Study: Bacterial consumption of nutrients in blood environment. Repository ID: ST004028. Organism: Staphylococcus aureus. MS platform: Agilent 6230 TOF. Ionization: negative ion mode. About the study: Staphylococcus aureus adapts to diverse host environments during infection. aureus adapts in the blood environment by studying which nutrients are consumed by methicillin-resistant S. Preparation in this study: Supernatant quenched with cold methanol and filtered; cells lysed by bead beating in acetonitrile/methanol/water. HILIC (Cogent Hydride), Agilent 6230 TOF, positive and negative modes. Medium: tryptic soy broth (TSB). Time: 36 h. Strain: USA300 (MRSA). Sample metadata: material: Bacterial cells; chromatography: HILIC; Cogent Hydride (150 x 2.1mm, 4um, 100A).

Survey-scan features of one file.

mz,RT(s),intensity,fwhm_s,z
839.041,102,1.1e4,4,-
568.179,102,1.1e4,6,-
282.065,102,9.6e3,4,-
636.203,102,7.9e3,4,-
465.179,103,3.4e4,8,-
621.107,103,1.9e4,6,-
537.140,103,1.9e4,5,-
597.283,103,1.6e4,8,-
193.068,103,1.4e4,8,-
212.048,103,1.4e4,7,-
635.123,103,1.1e4,4,-
211.805,103,1.1e4,9,-
159.039,103,6.8e3,4,-
586.235,104,5.1e4,7,1
512.166,104,3.2e4,4,-
174.074,104,3.2e4,5,-
433.181,104,2.4e4,15,-
259.080,104,2.4e4,7,-
363.025,104,2.0e4,8,-
298.056,104,1.9e4,4,-
423.129,104,1.8e4,6,-
611.228,104,1.7e4,4,-
523.135,104,1.6e4,5,-
630.189,104,1.5e4,4,-
466.159,104,1.5e4,6,-
437.142,105,4.2e4,4,-
261.104,105,4.0e4,6,-
153.867,105,3.3e4,12,-
209.807,105,2.6e4,11,-
411.157,105,2.4e4,4,-
155.864,105,2.4e4,12,-
464.193,105,2.3e4,7,-
475.168,105,2.1e4,7,-
715.279,105,2.1e4,10,1
299.080,105,2.1e4,4,-
336.049,105,1.7e4,7,-
403.148,105,1.7e4,5,-
207.810,105,1.5e4,10,-
166.039,105,1.5e4,7,-
713.322,105,1.3e4,5,-
727.338,105,1.2e4,5,-
324.095,105,1.2e4,8,-
557.227,105,1.1e4,5,-
478.207,106,3.8e4,8,-
298.138,106,2.8e4,8,-
431.176,106,2.6e4,6,-
438.141,106,2.1e4,8,-
346.112,106,1.4e4,6,-
669.332,106,8.2e3,4,-
1053.871,107,3.4e4,14,-
201.800,107,2.6e4,6,-
193.814,107,1.2e4,5,-
102.956,107,6.7e3,4,-
374.148,108,4.0e4,8,-
373.134,108,3.2e4,8,-
290.087,108,2.5e4,5,-
154.927,108,2.5e4,13,-
796.312,108,2.3e4,7,-
356.124,108,2.2e4,4,-
160.841,108,2.1e4,9,-
162.838,108,1.8e4,10,-
421.154,108,1.8e4,6,-
462.027,108,1.7e4,6,-
490.175,108,1.1e4,4,-
84.976,108,1.1e4,13,-
281.089,109,4.6e4,4,-
405.152,109,3.6e4,4,-
566.279,109,3.2e4,5,-
449.178,109,2.9e4,8,-
600.250,109,2.7e4,9,-
234.761,109,1.7e4,4,-
156.924,109,9.8e3,11,-
385.072,110,4.0e4,4,-
350.109,110,2.5e4,5,-
315.058,111,5.0e4,5,-
759.223,111,4.8e4,4,1
222.967,111,4.7e4,4,-
935.338,111,4.4e4,4,1
475.014,111,4.2e4,6,-
563.102,111,4.0e4,3,-
599.127,111,3.1e4,6,-
844.241,111,2.9e4,4,-
555.169,111,2.5e4,6,-
856.226,111,2.3e4,5,1
321.031,111,2.1e4,3,-
333.026,111,2.1e4,5,-
1022.372,111,9.5e3,19,-
240.998,111,7.4e3,14,-
377.013,112,5.1e4,8,-
484.100,112,4.5e4,4,-
363.031,112,3.5e4,9,-
336.974,112,3.3e4,5,-
686.175,112,2.8e4,5,-
316.037,112,2.5e4,11,-
359.003,112,2.2e4,7,-
280.919,112,1.9e4,9,-
534.123,112,9.0e3,6,-
263.016,113,5.0e4,8,-
992.266,113,4.2e4,6,1
698.228,113,3.0e4,6,1
664.257,113,3.0e4,6,-
115.920,113,3.0e4,13,-
568.164,113,2.5e4,11,1
487.125,113,2.1e4,8,1
498.148,113,2.1e4,7,-
444.090,113,1.7e4,7,-
436.147,113,1.6e4,6,-
1090.242,113,1.6e4,6,1
670.175,113,1.3e4,10,-
566.212,113,1.3e4,5,-
658.177,113,1.3e4,8,-
210.032,113,1.1e4,12,-
557.135,113,1.1e4,9,-
491.230,113,1.1e4,8,-
538.182,113,1.0e4,7,-
338.989,113,1.0e4,4,-
447.020,113,9.8e3,6,-
331.041,113,9.7e3,13,-
505.244,113,8.6e3,7,-
644.055,113,7.9e3,4,-
376.123,113,6.3e3,4,-
409.144,114,4.6e4,13,1
442.094,114,4.2e4,5,-
360.034,114,4.0e4,8,1
525.152,114,3.4e4,9,-
1065.925,114,2.8e4,12,1
501.139,114,2.5e4,7,-
541.155,114,2.4e4,10,1
294.998,114,2.4e4,4,-
375.111,114,2.1e4,7,-
511.164,114,2.1e4,9,-
142.927,114,1.8e4,12,-
133.923,114,1.6e4,12,-
544.995,114,1.6e4,9,-
614.158,114,6.9e3,4,-
373.069,114,6.8e3,11,-
612.195,114,6.8e3,13,-
574.162,114,6.6e3,11,-
597.200,114,6.1e3,5,-
565.188,115,2.8e4,9,-
642.971,115,1.0e4,11,-
116.926,115,9.7e3,12,-
479.025,115,8.7e3,8,-
782.348,115,8.5e3,6,-
288.002,115,6.7e3,9,-
504.145,115,6.6e3,10,-
592.227,115,5.8e3,4,-
448.039,115,5.8e3,8,-
399.083,116,3.1e4,7,-
283.030,116,2.3e4,6,-
365.046,116,2.2e4,10,-
187.070,116,2.1e4,8,-
267.054,116,2.0e4,9,-
459.170,116,1.9e4,4,-
381.033,116,1.5e4,7,-
301.023,116,1.3e4,5,-
656.213,116,1.1e4,14,-
136.973,116,1.0e4,10,-
290.083,116,9.4e3,12,-
460.098,116,9.2e3,6,-
193.025,116,9.1e3,12,-
130.930,116,8.4e3,11,-
723.277,116,8.4e3,8,-
141.923,116,7.1e3,12,-
405.147,116,6.7e3,5,-
890.073,116,6.4e3,10,-
285.048,117,5.1e4,9,1
621.180,117,4.4e4,10,1
567.146,117,3.2e4,11,-
510.088,117,2.7e4,9,-
517.132,117,2.6e4,11,1
455.088,117,2.5e4,12,-
454.112,117,2.2e4,6,-
220.000,117,2.0e4,5,-
683.286,117,2.0e4,7,-
573.155,117,1.9e4,11,-
1158.988,117,1.6e4,14,-
146.922,117,1.4e4,12,-
415.077,117,1.2e4,8,-
463.089,117,1.1e4,10,-
137.968,117,9.7e3,11,-
791.093,117,9.1e3,10,-
681.247,117,8.7e3,11,-
185.052,117,7.9e3,10,-
358.117,117,7.2e3,7,-
113.934,117,6.9e3,13,-
114.933,118,3.5e4,16,-
308.996,118,3.3e4,8,-
623.197,118,2.1e4,9,-
445.155,118,1.6e4,7,-
624.206,118,1.5e4,12,-
1003.295,118,1.5e4,7,1
416.104,118,8.7e3,9,-
1021.582,118,7.3e3,14,-
507.186,118,6.8e3,9,-
585.141,118,6.4e3,8,-
640.210,118,6.0e3,9,-
735.228,118,6.0e3,16,-
647.063,119,5.2e4,8,1
1125.340,119,5.0e4,9,1
